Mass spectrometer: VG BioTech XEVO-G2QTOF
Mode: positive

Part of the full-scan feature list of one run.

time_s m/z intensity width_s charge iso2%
723 617.440 1.0e3 5 1 -
727 102.128 1.7e3 13 1 -
728 465.334 2.0e3 5 1 -
729 245.116 1.4e3 14 - -
732 245.116 1.3e3 1 - -
733 465.330 1.3e3 1 - -
734 815.507 1.6e3 6 - -
735 245.116 1.5e3 15 - -
736 289.139 9.9e2 1 - -
747 245.114 1.1e3 3 - -
749 557.098 2.0e3 6 - -
755 146.981 1.7e3 5 - -
755 144.983 3.4e3 5 - -
756 153.139 1.1e3 7 - -
757 245.116 1.4e3 11 1 9
757 102.128 3.1e3 5 1 -
760 104.108 1.0e3 7 - -
766 245.116 1.1e3 5 - -
766 959.570 1.1e3 1 1 -
766 184.986 4.0e4 1 1 41
766 140.996 1.0e4 1 - -
766 143.959 4.9e3 1 - -
766 142.992 3.9e3 1 - -
766 151.036 3.8e3 2 - -
766 145.954 1.9e3 1 - -
766 251.141 1.6e3 1 - -
766 176.093 1.6e3 1 - -
766 354.932 1.4e3 2 1 -
766 142.124 1.1e3 1 - -
766 433.149 1.1e3 1 - -
767 381.080 1.3e4 1 1 -
767 975.544 7.6e3 1 1 29
767 106.087 7.0e3 1 1 -
767 365.107 3.4e3 1 - -
767 91.505 1.9e3 1 - -
767 94.045 1.6e3 1 - -
767 160.098 1.5e3 1 - -
767 947.513 1.5e3 1 - -
767 948.533 1.2e3 1 - -
767 954.618 1.2e3 1 - -
767 223.989 6.5e3 1 1 4
767 182.963 3.6e3 2 1 -
767 613.485 1.6e3 1 1 16
767 445.048 1.0e3 1 - -
767 178.991 1.3e3 2 - -
767 163.039 1.2e3 2 - -
767 313.906 1.0e3 2 - -
767 148.061 1.3e3 2 - -
767 302.903 1.0e3 1 - -
767 497.258 2.9e3 2 2 -
767 498.257 1.7e3 2 2 -
767 302.899 1.0e3 1 1 -
767 130.050 2.0e3 2 - -
767 152.037 1.1e3 1 - -
768 140.996 8.8e3 2 1 42
768 195.994 1.5e3 6 - -
768 291.891 1.7e3 1 - -
768 154.968 1.2e3 2 - -
768 181.990 1.1e3 2 - -
768 184.986 3.4e4 2 - -
768 139.988 1.3e4 2 - -
768 186.982 1.3e4 2 - -
768 111.522 6.4e3 2 - -
768 141.984 5.4e3 2 - -
768 143.959 5.2e3 2 - -
768 145.955 2.6e3 1 1 15
768 132.531 1.0e3 2 - -
768 293.885 1.0e3 1 - -
768 111.021 5.3e4 3 - -
768 112.018 2.2e4 3 - -
768 91.505 3.6e3 2 - -
768 154.967 1.1e3 3 - -
768 90.507 8.9e3 2 - -
768 156.991 2.9e3 3 - -
768 188.980 1.9e3 2 1 24
768 113.017 3.9e3 3 - -
768 112.519 3.6e3 2 - -
768 131.534 2.0e3 2 - -
768 182.986 1.8e3 2 - -
768 158.987 1.3e3 3 1 -
768 91.007 1.0e3 2 - -
768 201.977 1.7e3 2 - -
768 114.017 1.1e3 3 - -
769 115.965 1.6e3 2 - -
772 158.005 1.1e3 1 - -
773 168.000 1.4e3 4 - -
773 126.972 1.4e3 4 - -
773 165.983 1.2e3 7 1 -
773 158.003 1.1e3 4 - -
773 174.958 1.1e3 1 - -
775 256.917 9.9e2 3 - -
776 241.884 1.2e3 1 - -
776 282.912 1.3e3 4 - -
776 241.885 1.6e3 6 - -
778 169.977 1.5e3 8 - -
780 110.021 4.9e3 11 - -
780 89.507 1.8e3 8 - -
780 184.986 1.2e3 13 - -
781 154.991 2.4e3 11 - -
781 202.952 1.1e3 10 - -
